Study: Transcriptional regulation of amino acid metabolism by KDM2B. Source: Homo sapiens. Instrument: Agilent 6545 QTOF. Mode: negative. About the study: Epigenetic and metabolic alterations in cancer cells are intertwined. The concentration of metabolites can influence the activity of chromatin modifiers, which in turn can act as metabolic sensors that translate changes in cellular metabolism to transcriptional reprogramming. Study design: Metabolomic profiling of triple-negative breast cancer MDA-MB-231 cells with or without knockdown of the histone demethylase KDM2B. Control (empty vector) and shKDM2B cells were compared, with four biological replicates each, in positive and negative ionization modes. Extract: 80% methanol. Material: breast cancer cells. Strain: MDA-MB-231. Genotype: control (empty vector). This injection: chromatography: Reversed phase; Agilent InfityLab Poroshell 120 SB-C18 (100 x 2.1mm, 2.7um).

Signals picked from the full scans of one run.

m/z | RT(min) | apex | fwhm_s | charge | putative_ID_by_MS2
164.071 | 3.82 | 9.2e6 | 4 | 1 |
145.030 | 3.82 | 5.3e5 | 168 | - |
218.030 | 3.82 | 4.3e5 | 4 | - |
219.027 | 3.82 | 3.4e5 | 4 | 1 |
101.004 | 3.83 | 5.4e5 | 193 | - |
232.059 | 3.83 | 4.3e5 | 4 | 1 |
131.034 | 4.03 | 4.7e5 | 5 | - |
217.119 | 4.05 | 6.0e5 | 4 | - |
244.130 | 4.09 | 5.6e5 | 4 | 1 | C10H18N3O4-
432.108 | 4.10 | 9.0e5 | 4 | 1 |
326.124 | 4.13 | 5.4e5 | 8 | 1 |
206.049 | 4.16 | 7.6e5 | 4 | - |
276.145 | 4.16 | 3.6e5 | 4 | 1 |
131.034 | 4.26 | 4.1e5 | 6 | - |
413.114 | 4.27 | 3.7e5 | 4 | 1 |
201.124 | 4.31 | 1.5e6 | 4 | 1 |
235.109 | 4.34 | 3.3e5 | 4 | - | C12H15N2O3-
195.031 | 4.34 | 1.0e6 | 239 | 1 |
187.108 | 4.37 | 3.5e5 | 4 | - |
231.134 | 4.42 | 6.5e5 | 4 | 1 |
218.103 | 4.52 | 6.3e7 | 4 | 1 | C9H17NO5 [M-H]-
437.214 | 4.52 | 7.3e6 | 3 | 1 | C18H33N2O10-
259.129 | 4.52 | 1.3e6 | 4 | 1 |
332.096 | 4.52 | 7.6e5 | 3 | 1 | C11H17F3NO7-
378.945 | 4.52 | 7.6e5 | 5 | 1 |
286.091 | 4.52 | 6.1e5 | 5 | 1 |
244.099 | 4.52 | 5.0e5 | 4 | - |
281.099 | 4.52 | 4.8e5 | 4 | 1 |
146.081 | 4.52 | 4.7e5 | 4 | - |
316.080 | 4.52 | 4.2e5 | 4 | - |
254.080 | 4.52 | 3.5e6 | 4 | 1 |
197.807 | 4.52 | 1.2e6 | 56 | 1 |
195.810 | 4.52 | 9.5e5 | 56 | - |
245.114 | 4.56 | 7.5e5 | 4 | 1 |
231.044 | 4.66 | 4.8e5 | 5 | 1 |
176.037 | 4.77 | 3.5e5 | 5 | - |
149.027 | 4.82 | 4.6e5 | 5 | - |
251.104 | 4.87 | 6.0e5 | 4 | 1 |
278.115 | 4.89 | 3.5e5 | 4 | 1 |
117.054 | 4.97 | 4.5e6 | 5 | 1 |
243.045 | 5.01 | 1.0e6 | 4 | 1 |
203.082 | 5.02 | 1.0e7 | 4 | 1 |
407.172 | 5.02 | 1.6e6 | 3 | 1 | C22H23N4O4-
145.049 | 5.02 | 9.2e5 | 4 | - |
249.088 | 5.02 | 5.9e5 | 4 | 1 |
271.070 | 5.03 | 4.5e5 | 5 | 1 | C12H12N2NaO4-
195.810 | 5.13 | 4.3e5 | 31 | 1 |
235.109 | 5.16 | 5.0e5 | 4 | 1 |
197.807 | 5.18 | 5.2e5 | 31 | - |
181.050 | 5.19 | 4.4e6 | 4 | 1 |
265.120 | 5.25 | 5.1e5 | 4 | 1 | C13H18N2O4 [M-H]-
190.054 | 5.36 | 3.2e6 | 4 | 1 |
293.115 | 5.36 | 9.4e5 | 5 | 1 |
279.098 | 5.36 | 3.8e5 | 4 | 1 | Asp-Phe, C13H16N2O5 [M-H]-
375.171 | 5.50 | 3.4e5 | 4 | 1 | C15H27N4O5S-
176.038 | 5.57 | 1.1e6 | 5 | - |
229.156 | 5.59 | 1.3e6 | 4 | 1 |
342.088 | 5.60 | 2.3e6 | 4 | 1 | C12H16N5O5S-
332.060 | 5.60 | 3.4e5 | 4 | 1 |
259.130 | 5.63 | 1.2e6 | 5 | 1 | C11H19N2O5-
129.054 | 5.80 | 1.7e7 | 5 | 1 |
259.130 | 5.91 | 1.6e6 | 4 | 1 |
178.050 | 6.02 | 9.3e5 | 4 | 1 |
165.018 | 6.18 | 4.7e5 | 5 | 1 |
129.054 | 6.23 | 1.6e7 | 6 | 1 |
293.114 | 6.25 | 4.8e5 | 4 | 1 |
440.133 | 6.32 | 9.9e5 | 4 | 1 |
232.119 | 6.41 | 3.4e6 | 4 | 1 | C10H18NO5-
278.125 | 6.41 | 1.9e6 | 4 | 1 | C11H20NO7-
268.096 | 6.41 | 8.0e5 | 4 | 1 |
146.081 | 6.41 | 5.9e5 | 4 | - |
263.140 | 6.42 | 7.4e5 | 4 | 1 |
121.028 | 6.47 | 5.7e5 | 8 | 1 |
192.066 | 6.67 | 1.9e6 | 4 | 1 |
188.092 | 6.72 | 5.2e5 | 5 | - |
243.171 | 6.75 | 4.6e5 | 4 | 1 |
159.065 | 6.77 | 3.8e5 | 7 | 1 |
327.135 | 6.82 | 5.8e5 | 4 | 1 |
455.098 | 6.94 | 4.4e5 | 4 | 1 | flavin mononucleotide, C17H21N4O9P [M-H]-
165.018 | 7.15 | 5.3e5 | 4 | 1 |
243.171 | 7.16 | 1.7e6 | 4 | 1 |
168.988 | 7.24 | 1.4e6 | 9 | 1 |
238.072 | 7.24 | 4.0e5 | 25 | 1 |
212.978 | 7.25 | 1.2e6 | 9 | 1 | C4HF7O2 [M-H]-
131.070 | 7.28 | 1.5e6 | 5 | 1 |
241.119 | 7.29 | 3.4e5 | 4 | 1 |
131.070 | 7.48 | 1.1e6 | 5 | 1 |
392.183 | 7.71 | 3.6e5 | 4 | 1 |
202.108 | 7.77 | 3.9e5 | 5 | - |
333.092 | 7.78 | 2.6e6 | 4 | 1 |
289.102 | 7.78 | 2.0e6 | 5 | 1 |
165.055 | 7.87 | 4.6e6 | 5 | 1 |
405.250 | 7.88 | 2.3e6 | 4 | 1 |
204.017 | 7.88 | 4.8e5 | 124 | - |
204.066 | 7.91 | 6.4e5 | 2 | - |
277.156 | 7.92 | 1.7e6 | 5 | 1 |
209.045 | 8.06 | 1.3e6 | 5 | 1 | C10H9O5-
277.156 | 8.06 | 5.3e5 | 5 | 1 |
96.968 | 8.07 | 5.3e5 | 40 | - |
138.018 | 8.19 | 3.9e5 | 7 | 1 |
173.081 | 8.46 | 1.4e6 | 7 | 1 |
202.108 | 8.46 | 1.2e6 | 5 | - |
171.065 | 8.67 | 1.4e6 | 4 | 1 | C8H11O4-
96.968 | 8.70 | 5.0e5 | 20 | - |
236.092 | 8.73 | 6.7e5 | 5 | 1 |
371.230 | 8.76 | 5.8e5 | 5 | 1 |
442.267 | 9.20 | 7.6e5 | 4 | 1 |
144.065 | 9.24 | 3.9e5 | 6 | - |
759.181 | 9.27 | 7.2e5 | 5 | 1 |
276.992 | 9.37 | 3.4e5 | 148 | 1 |
343.139 | 9.40 | 3.7e5 | 5 | 1 |
96.959 | 9.43 | 4.9e5 | 4 | - |
307.113 | 9.58 | 5.3e6 | 8 | 1 |
351.102 | 9.58 | 1.5e6 | 5 | 1 |
96.959 | 9.68 | 4.6e5 | 10 | - |
187.097 | 9.96 | 4.7e6 | 6 | 1 | C9H15O4-
353.050 | 10.02 | 1.1e7 | 5 | 1 |
454.112 | 10.16 | 5.0e6 | 4 | 1 |
96.959 | 10.38 | 4.4e5 | 4 | - |
298.943 | 10.47 | 3.5e6 | 5 | 1 |
323.014 | 10.51 | 3.5e5 | 203 | - |
214.144 | 10.76 | 5.9e5 | 5 | 1 |
308.998 | 10.81 | 4.7e5 | 106 | - |
264.992 | 10.84 | 7.4e5 | 35 | 1 |
355.019 | 10.93 | 3.8e5 | 171 | - |
454.112 | 10.94 | 7.7e6 | 5 | 1 |
296.998 | 10.94 | 4.6e5 | 20 | - |
201.113 | 11.06 | 5.8e5 | 5 | 1 |
365.118 | 11.08 | 9.0e5 | 5 | 1 |
201.113 | 11.24 | 1.6e6 | 4 | 1 | Sebacic acid, C10H18O4 [M-H]-
341.004 | 11.40 | 4.8e5 | 89 | - |
723.429 | 11.41 | 7.2e5 | 4 | 1 |
373.011 | 11.44 | 4.8e5 | 159 | - |
209.094 | 11.70 | 8.6e5 | 7 | 1 |
291.007 | 11.82 | 5.2e5 | 23 | - |
358.995 | 11.83 | 3.4e5 | 102 | - |
296.998 | 11.89 | 3.8e5 | 18 | - |
228.160 | 11.89 | 3.4e6 | 5 | 1 |
256.985 | 12.01 | 6.3e5 | 11 | 1 |
259.001 | 12.02 | 4.5e5 | 16 | - |
405.016 | 12.06 | 3.9e5 | 137 | - |
173.117 | 12.18 | 4.6e5 | 5 | - |
391.001 | 12.25 | 4.0e5 | 120 | - |
215.128 | 12.35 | 1.4e6 | 4 | - |
514.285 | 12.45 | 8.1e5 | 5 | 1 |
251.096 | 12.49 | 3.6e5 | 5 | - |
357.062 | 12.53 | 3.7e5 | 4 | 1 |
314.989 | 12.54 | 8.0e5 | 7 | 1 |
251.129 | 12.56 | 5.5e5 | 3 | 1 | C14H19O4-
193.086 | 12.59 | 1.4e6 | 5 | 1 |
274.977 | 12.60 | 4.2e5 | 4 | - |
251.093 | 12.66 | 1.1e6 | 6 | 1 |
207.102 | 12.66 | 8.0e5 | 6 | 1 |
881.525 | 12.72 | 4.5e5 | 4 | 1 |
253.144 | 12.76 | 4.6e5 | 4 | 1 |
242.176 | 12.89 | 3.4e7 | 5 | 1 | C13H24NO3-
278.153 | 12.89 | 7.5e5 | 4 | - |
310.164 | 12.89 | 6.2e5 | 5 | 1 |
423.007 | 12.90 | 3.6e5 | 124 | 1 |
881.526 | 13.00 | 8.5e5 | 4 | 1 |
420.252 | 13.18 | 3.1e7 | 4 | 1 |
374.246 | 13.18 | 5.2e6 | 4 | 1 |
410.223 | 13.18 | 2.0e6 | 5 | 1 |
795.504 | 13.18 | 4.2e5 | 4 | 1 |
229.144 | 13.31 | 2.1e6 | 4 | 1 |
309.171 | 13.65 | 7.9e5 | 4 | 1 |
293.176 | 13.68 | 7.2e5 | 4 | 1 |
256.192 | 13.75 | 4.0e5 | 4 | 1 |
315.181 | 13.82 | 6.9e5 | 4 | 1 | C16H27O6-
293.176 | 13.82 | 6.9e5 | 4 | 1 |
224.093 | 13.85 | 4.6e5 | 4 | 1 |
194.082 | 13.96 | 7.0e5 | 5 | - |
514.285 | 14.13 | 6.0e5 | 5 | 1 |
243.160 | 14.15 | 2.5e6 | 4 | 1 |
405.098 | 14.23 | 6.7e5 | 5 | 1 |
285.126 | 14.27 | 5.8e5 | 6 | 1 |
270.207 | 14.50 | 6.5e5 | 4 | 1 |
349.072 | 14.57 | 7.1e6 | 4 | 1 |
395.077 | 14.57 | 1.2e6 | 4 | 1 |
327.164 | 14.67 | 4.6e5 | 5 | 1 |
179.009 | 14.71 | 4.8e5 | 3 | 1 |
257.176 | 14.86 | 6.3e5 | 4 | 1 |
481.130 | 14.87 | 3.4e5 | 4 | 1 |
347.093 | 14.95 | 5.0e5 | 4 | 1 |
365.067 | 14.95 | 3.8e5 | 5 | 1 |
387.286 | 14.95 | 6.2e5 | 5 | 1 |
277.181 | 15.11 | 4.1e5 | 4 | 1 |
425.105 | 15.20 | 1.7e7 | 5 | 1 |
313.169 | 15.27 | 8.2e5 | 3 | 1 |
277.192 | 15.28 | 9.3e6 | 3 | 1 |
323.197 | 15.28 | 2.6e6 | 3 | 1 |
234.186 | 15.28 | 9.7e5 | 4 | 1 |
275.166 | 15.30 | 8.8e5 | 4 | 1 |
221.154 | 15.47 | 1.0e6 | 4 | 1 |
271.192 | 15.49 | 5.5e5 | 4 | 1 |
423.124 | 15.52 | 5.8e5 | 4 | 1 |
469.094 | 15.60 | 3.5e5 | 6 | 1 |
341.164 | 15.68 | 3.7e5 | 4 | 1 |
305.187 | 15.69 | 2.4e6 | 4 | 1 |
351.193 | 15.69 | 7.2e5 | 4 | 1 |
501.136 | 15.69 | 5.1e5 | 6 | 1 |
250.145 | 15.95 | 4.4e5 | 4 | - |
265.148 | 15.99 | 1.0e7 | 5 | 1 |
285.207 | 16.04 | 4.6e5 | 4 | 1 |
271.228 | 16.14 | 5.7e5 | 7 | 1 |
276.161 | 16.21 | 4.5e5 | 4 | 1 |
415.318 | 16.21 | 3.7e5 | 4 | 1 |
297.153 | 16.27 | 1.9e6 | 13 | 1 |
243.196 | 16.39 | 3.9e5 | 4 | 1 |
309.174 | 16.52 | 1.1e6 | 6 | 1 |
279.164 | 16.68 | 5.8e5 | 6 | 1 |
377.200 | 16.75 | 5.4e5 | 4 | 1 |
353.201 | 16.80 | 5.2e5 | 5 | 1 |
257.212 | 16.91 | 5.3e5 | 4 | 1 |
311.169 | 16.91 | 4.0e6 | 16 | 1 |
269.212 | 17.01 | 5.1e5 | 4 | 1 |
299.260 | 17.01 | 3.7e5 | 9 | 1 |
473.283 | 17.25 | 4.5e5 | 13 | - |
293.179 | 17.34 | 2.8e6 | 6 | 1 |
271.228 | 17.36 | 2.3e6 | 4 | 1 | C16H31O3-
325.185 | 17.54 | 3.3e6 | 12 | - |
326.188 | 17.58 | 6.1e5 | 11 | - |
271.228 | 17.64 | 1.2e6 | 5 | 1 |
285.244 | 17.77 | 4.6e5 | 4 | 1 | C17H33O3-
337.205 | 17.86 | 3.5e5 | 6 | 1 |
297.243 | 17.90 | 3.9e5 | 4 | 1 |
307.194 | 18.01 | 5.4e5 | 7 | 1 |
457.372 | 18.07 | 1.2e6 | 41 | 1 |
549.401 | 18.07 | 4.9e5 | 58 | - |
535.387 | 18.09 | 1.2e6 | 65 | 1 |
162.838 | 18.15 | 4.3e5 | 147 | - |
160.841 | 18.18 | 4.5e5 | 147 | - |
339.200 | 18.20 | 1.1e6 | 13 | 1 |
299.260 | 18.22 | 1.7e6 | 4 | 1 |
289.073 | 18.57 | 3.6e5 | 35 | - |
291.066 | 18.58 | 3.7e5 | 32 | - |
290.070 | 18.60 | 5.6e5 | 42 | - |
140.993 | 18.60 | 5.5e5 | 202 | - |
245.066 | 18.60 | 3.5e5 | 40 | - |
246.062 | 18.61 | 7.0e5 | 46 | - |
191.034 | 18.61 | 6.4e5 | 40 | - |
235.041 | 18.62 | 1.0e6 | 40 | - |
276.054 | 18.67 | 2.1e6 | 48 | - |
275.058 | 18.67 | 1.4e6 | 48 | - |
274.061 | 18.67 | 4.6e5 | 40 | - |
232.047 | 18.68 | 2.6e6 | 42 | - |
105.016 | 18.68 | 2.4e6 | 48 | - |
233.043 | 18.68 | 2.1e6 | 45 | - |
248.025 | 18.68 | 1.8e6 | 34 | - |
174.955 | 18.68 | 1.7e6 | 74 | - |
277.050 | 18.68 | 1.4e6 | 41 | - |
158.011 | 18.68 | 9.8e5 | 40 | - |
119.032 | 18.68 | 5.7e5 | 43 | - |
104.019 | 18.69 | 1.1e6 | 48 | - |
234.045 | 18.69 | 1.1e6 | 41 | - |
190.038 | 18.69 | 4.9e5 | 40 | - |
231.050 | 18.71 | 1.3e6 | 46 | - |
131.012 | 18.71 | 5.4e5 | 43 | - |
188.039 | 18.71 | 4.6e5 | 38 | - |
250.057 | 18.71 | 3.8e5 | 38 | - |
204.017 | 18.72 | 6.3e6 | 41 | - |
219.028 | 18.72 | 5.0e6 | 46 | - |
249.021 | 18.72 | 2.0e6 | 33 | - |
159.008 | 18.72 | 1.4e6 | 40 | - |
247.028 | 18.73 | 6.7e5 | 26 | - |
319.064 | 18.73 | 5.5e5 | 40 | - |
321.057 | 18.73 | 4.4e5 | 41 | - |
116.999 | 18.73 | 3.9e5 | 31 | - |
203.020 | 18.74 | 1.7e6 | 40 | - |
151.022 | 18.74 | 1.2e6 | 47 | - |
320.061 | 18.74 | 7.3e5 | 41 | - |
150.025 | 18.74 | 5.6e5 | 48 | - |
130.016 | 18.74 | 4.2e5 | 41 | - |
178.017 | 18.74 | 3.6e5 | 34 | - |
280.048 | 18.74 | 3.6e5 | 37 | - |
237.038 | 18.74 | 3.5e5 | 37 | - |
205.013 | 18.75 | 8.8e6 | 41 | 1 |
218.031 | 18.75 | 5.5e6 | 45 | - |
179.014 | 18.75 | 5.0e5 | 33 | - |
189.035 | 18.75 | 4.3e5 | 38 | - |
221.025 | 18.78 | 1.3e6 | 46 | - |
262.038 | 18.79 | 4.4e6 | 49 | - |
263.034 | 18.79 | 3.1e6 | 50 | - |
261.042 | 18.79 | 2.7e6 | 48 | - |
217.034 | 18.79 | 2.3e6 | 44 | - |
220.029 | 18.79 | 1.2e6 | 46 | - |
305.049 | 18.79 | 9.6e5 | 47 | - |
260.046 | 18.79 | 8.6e5 | 46 | - |
236.041 | 18.79 | 4.2e5 | 37 | - |
307.041 | 18.80 | 8.3e5 | 47 | - |
174.023 | 18.81 | 6.7e5 | 42 | - |
216.038 | 18.83 | 6.0e5 | 44 | - |
304.053 | 18.83 | 4.3e5 | 48 | - |
306.045 | 18.84 | 1.3e6 | 50 | - |
190.928 | 18.99 | 1.2e6 | 873 | - |
146.937 | 19.00 | 5.9e5 | 400 | - |
96.959 | 19.72 | 2.7e6 | 71 | - |
